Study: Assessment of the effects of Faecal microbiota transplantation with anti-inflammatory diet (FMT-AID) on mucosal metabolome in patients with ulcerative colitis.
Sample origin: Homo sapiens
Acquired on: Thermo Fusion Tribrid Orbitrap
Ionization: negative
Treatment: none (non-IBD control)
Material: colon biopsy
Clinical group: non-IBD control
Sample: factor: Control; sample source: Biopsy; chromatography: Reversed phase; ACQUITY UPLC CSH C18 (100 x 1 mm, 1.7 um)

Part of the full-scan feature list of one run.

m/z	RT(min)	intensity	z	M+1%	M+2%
291.8651	0.41	4.6e4	-	-	-
184.9159	0.41	4.6e4	-	-	-
307.8907	0.41	4.2e4	-	-	-
309.8702	0.41	2.9e4	-	-	-
322.8869	0.41	2.4e4	-	-	-
424.8183	0.41	2.0e4	-	-	-
311.8520	0.41	1.6e4	-	-	-
218.8538	0.41	1.5e4	-	-	-
348.8593	0.41	1.4e4	-	-	-
262.8513	0.41	1.1e4	-	-	-
324.8589	0.41	1.1e4	-	-	-
209.9355	0.41	1.1e4	-	-	-
205.9327	0.41	9.2e3	-	-	-
224.9214	0.41	7.9e3	-	-	-
222.9847	0.41	7.3e3	-	-	-
146.9318	0.41	5.4e3	-	-	-
220.8492	0.41	5.0e3	-	-	-
134.8945	0.44	4.2e4	-	-	-
159.9390	0.44	2.6e4	-	-	-
101.9336	0.44	2.3e4	-	-	-
145.9235	0.44	2.0e4	-	-	-
136.8916	0.44	1.4e4	-	-	-
161.9355	0.44	1.3e4	-	-	-
116.9424	0.44	1.2e4	-	-	-
142.9289	0.44	1.1e4	-	-	-
113.9261	0.44	1.1e4	-	-	-
98.9390	0.44	1.1e4	-	-	-
287.9056	0.44	9.9e3	-	-	-
116.9314	0.44	9.7e3	-	-	-
427.8587	0.44	7.5e3	-	-	-
286.9123	0.44	6.0e3	-	-	-
365.8839	0.46	4.0e4	-	-	-
229.8743	0.46	3.9e4	-	-	-
275.8798	0.46	3.5e4	-	-	-
246.8866	0.46	3.3e4	-	-	-
215.8685	0.46	2.5e4	-	-	-
130.9441	0.46	1.9e4	-	-	-
277.8769	0.46	1.9e4	-	-	-
217.8656	0.46	1.7e4	-	-	-
337.8886	0.46	1.0e4	-	-	-
264.9271	0.49	4.3e4	-	-	-
102.9885	0.52	6.5e4	-	-	-
154.9327	0.52	3.5e4	-	-	-
198.9227	0.52	3.2e4	-	-	-
200.9195	0.52	1.7e4	-	-	-
133.9235	0.52	1.4e4	-	-	-
173.0067	0.55	9.2e4	-	-	-
258.9175	0.55	6.4e4	-	-	-
158.9702	0.58	3.4e4	-	-	-
298.8805	0.61	9.0e4	-	-	-
157.0118	0.61	6.1e4	-	-	-
145.0981	0.64	7.4e4	-	-	-
141.0150	0.67	7.7e4	-	-	-
131.0349	0.70	9.5e4	-	-	-
275.0547	0.70	8.4e4	-	-	-
178.0183	0.70	7.5e4	-	-	-
427.0890	0.73	1.1e5	-	-	-
139.0010	0.73	1.0e5	-	-	-
258.0751	0.73	9.8e4	-	-	-
204.9425	0.73	8.0e4	-	-	-
161.0258	0.73	7.9e4	-	-	-
442.0887	0.73	7.2e4	-	-	-
161.9356	0.73	7.2e4	-	-	-
400.0416	0.73	7.1e4	-	-	-
323.0408	0.73	6.5e4	-	-	-
190.9984	0.73	4.0e4	-	-	-
121.9695	0.73	3.9e4	-	-	-
175.0419	0.76	1.1e5	-	-	-
96.9867	0.76	1.0e5	-	-	-
312.0257	0.76	8.6e4	-	-	-
159.0106	0.76	6.8e4	-	-	-
98.9838	0.76	4.1e4	-	-	-
173.5380	0.76	3.1e4	-	-	-
253.0502	0.79	1.1e5	-	-	-
290.0996	0.79	1.0e5	-	-	-
233.0781	0.79	9.2e4	-	-	-
390.0921	0.79	8.6e4	-	-	-
303.0491	0.79	7.2e4	-	-	-
111.0086	0.79	6.7e4	-	-	-
266.0884	0.79	6.2e4	-	-	-
247.0574	0.79	5.5e4	-	-	-
523.0765	0.79	4.8e4	-	-	-
309.0639	0.79	4.8e4	-	-	-
99.0086	0.79	4.6e4	-	-	-
585.0778	0.79	4.4e4	-	-	-
163.0247	0.79	2.5e4	-	-	-
95.9904	0.79	2.5e4	-	-	-
201.0349	0.81	1.1e5	-	-	-
203.7991	0.81	8.4e4	-	-	-
96.9715	0.81	8.2e4	-	-	-
398.8863	0.81	7.9e4	-	-	-
209.0667	0.81	7.6e4	-	-	-
462.9625	0.81	5.3e4	-	-	-
96.9799	0.81	4.7e4	-	-	-
258.0386	0.81	4.5e4	-	-	-
220.0827	0.81	3.7e4	-	-	-
314.9932	0.81	3.4e4	-	-	-
342.0710	0.81	3.3e4	-	-	-
152.0022	0.81	2.8e4	-	-	-
98.9737	0.84	1.0e5	-	-	-
685.1116	0.84	9.2e4	-	-	-
209.8085	0.84	7.3e4	-	-	-
149.0455	0.84	7.0e4	-	-	-
202.9963	0.84	6.8e4	-	-	-
207.8115	0.84	5.5e4	-	-	-
231.0278	0.84	5.1e4	-	-	-
500.1262	0.84	4.7e4	-	-	-
390.0810	0.84	4.6e4	-	-	-
194.9424	0.84	3.5e4	-	-	-
527.1023	0.84	3.4e4	-	-	-
258.9757	0.84	3.2e4	-	-	-
233.0069	0.84	3.1e4	-	-	-
372.0816	0.84	2.9e4	-	-	-
194.9161	0.84	2.8e4	-	-	-
357.0109	0.84	2.0e4	-	-	-
241.0120	0.87	8.0e4	-	-	-
469.0602	0.87	5.8e4	-	-	-
96.9800	0.87	5.6e4	-	-	-
291.0125	0.87	5.2e4	-	-	-
478.0970	0.87	4.4e4	-	-	-
261.0731	0.87	4.2e4	-	-	-
861.1701	0.87	3.5e4	-	-	-
290.0366	0.87	3.3e4	-	-	-
259.0684	0.87	3.0e4	-	-	-
161.0626	0.87	2.5e4	-	-	-
270.9863	0.90	9.6e4	-	-	-
406.0670	0.90	8.2e4	-	-	-
96.9713	0.90	8.2e4	-	-	-
361.0179	0.90	6.9e4	-	-	-
273.0383	0.90	6.8e4	-	-	-
451.0497	0.90	5.8e4	-	-	-
421.0660	0.90	5.3e4	-	-	-
126.9801	0.90	5.1e4	-	-	-
132.9234	0.90	4.4e4	-	-	-
268.9162	0.90	4.1e4	-	-	-
379.0284	0.90	4.0e4	-	-	-
250.9728	0.90	4.0e4	-	-	-
154.9751	0.90	3.4e4	-	-	-
173.0092	0.90	3.3e4	-	-	-
178.9402	0.90	3.2e4	-	-	-
399.0101	0.90	3.0e4	-	-	-
386.9737	0.90	2.9e4	-	-	-
162.9566	0.90	2.8e4	-	-	-
169.8335	0.90	2.8e4	-	-	-
328.0621	0.90	2.5e4	-	-	-
484.9869	0.90	2.3e4	-	-	-
245.0071	0.90	1.8e4	-	-	-
207.0147	0.90	1.6e4	-	-	-
341.0046	0.93	1.1e5	-	-	-
290.0884	0.93	8.8e4	-	-	-
326.0650	0.93	8.4e4	-	-	-
424.9660	0.93	6.1e4	-	-	-
197.8950	0.93	6.0e4	-	-	-
110.9756	0.93	5.9e4	-	-	-
252.9886	0.93	5.3e4	-	-	-
358.9479	0.93	5.2e4	-	-	-
208.9623	0.93	4.9e4	-	-	-
549.0632	0.93	4.6e4	-	-	-
319.0438	0.93	4.6e4	-	-	-
294.9279	0.93	4.3e4	-	-	-
602.0302	0.93	3.7e4	-	-	-
167.8367	0.93	3.7e4	-	-	-
496.0032	0.93	3.4e4	-	-	-
268.9834	0.93	3.2e4	-	-	-
124.9913	0.93	3.1e4	-	-	-
158.9253	0.93	2.9e4	-	-	-
118.9483	0.93	2.9e4	-	-	-
371.0150	0.93	2.7e4	-	-	-
208.9528	0.93	2.7e4	-	-	-
290.0108	0.93	2.5e4	-	-	-
170.9969	0.93	2.4e4	-	-	-
510.8594	0.93	2.4e4	-	-	-
486.0424	0.93	2.3e4	-	-	-
408.0801	0.93	2.3e4	-	-	-
231.8633	0.93	2.1e4	-	-	-
101.9336	0.93	2.0e4	-	-	-
138.8899	0.93	1.8e4	-	-	-
198.8931	0.93	1.8e4	-	-	-
310.9940	0.93	1.6e4	-	-	-
176.9405	0.93	1.6e4	-	-	-
428.8473	0.93	1.6e4	-	-	-
496.8635	0.93	1.4e4	-	-	-
308.9785	0.93	1.4e4	-	-	-
489.0419	0.96	1.0e5	-	-	-
476.9584	0.96	8.9e4	-	-	-
294.9991	0.96	8.8e4	-	-	-
116.9512	0.96	7.8e4	-	-	-
319.8115	0.96	7.0e4	-	-	-
381.8118	0.96	7.0e4	-	-	-
171.0064	0.96	6.7e4	-	-	-
574.9357	0.96	5.7e4	-	-	-
560.0791	0.96	5.5e4	-	-	-
552.9537	0.96	4.7e4	-	-	-
617.0297	0.96	4.3e4	-	-	-
194.9519	0.96	4.2e4	-	-	-
321.8085	0.96	4.1e4	-	-	-
343.0203	0.96	4.1e4	-	-	-
159.9652	0.96	3.6e4	-	-	-
428.0568	0.96	2.8e4	-	-	-
357.0126	0.96	2.7e4	-	-	-
